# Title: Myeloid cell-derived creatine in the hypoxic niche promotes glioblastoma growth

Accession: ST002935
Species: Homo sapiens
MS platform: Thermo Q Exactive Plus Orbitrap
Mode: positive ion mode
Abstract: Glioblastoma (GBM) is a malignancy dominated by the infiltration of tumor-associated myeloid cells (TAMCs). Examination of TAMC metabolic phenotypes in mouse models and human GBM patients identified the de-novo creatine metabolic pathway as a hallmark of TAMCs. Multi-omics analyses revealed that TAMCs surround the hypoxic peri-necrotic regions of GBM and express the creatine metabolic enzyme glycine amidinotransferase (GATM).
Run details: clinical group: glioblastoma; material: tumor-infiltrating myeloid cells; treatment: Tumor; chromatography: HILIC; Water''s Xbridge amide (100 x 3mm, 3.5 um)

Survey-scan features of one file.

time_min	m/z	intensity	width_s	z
9.90	80.0148	2.1e4	10	-
9.90	80.0324	1.8e4	24	-
9.94	232.8416	1.6e5	16	-
9.94	79.9922	1.5e5	14	-
9.94	238.8756	1.4e5	14	-
9.94	170.8594	1.2e5	16	-
9.94	312.8080	1.0e5	14	-
9.94	277.1047	9.1e4	26	-
9.94	260.8577	8.6e4	20	-
9.94	252.8053	7.9e4	16	-
9.94	321.1307	7.8e4	20	-
9.94	174.8957	7.8e4	16	-
9.94	298.8134	7.4e4	20	-
9.94	622.7251	6.7e4	12	-
9.94	245.1149	6.6e4	18	-
9.94	314.8056	5.4e4	16	-
9.94	453.2093	5.1e4	24	-
9.94	98.0002	4.9e4	16	-
9.94	612.6745	4.0e4	14	-
9.94	540.7423	3.9e4	8	-
9.94	497.2350	3.8e4	22	-
9.94	514.7181	3.6e4	12	-
9.94	338.8501	3.4e4	14	-
9.94	135.1015	3.2e4	22	-
9.94	168.0767	3.2e4	32	-
9.94	214.8496	2.7e4	16	-
9.94	509.2869	2.7e4	16	-
9.94	362.8113	2.6e4	14	-
9.94	465.2609	2.6e4	20	-
9.94	79.9978	2.5e4	20	-
9.94	228.2322	2.5e4	18	-
9.94	79.9817	2.4e4	20	-
9.94	520.7907	2.4e4	10	-
9.94	420.8346	2.4e4	14	-
9.94	239.9767	2.3e4	18	-
9.94	128.0817	2.3e4	16	-
9.94	164.0917	2.2e4	107	-
9.94	262.8556	2.2e4	18	-
9.94	204.2262	1.8e4	46	-
9.97	162.8993	2.5e5	24	-
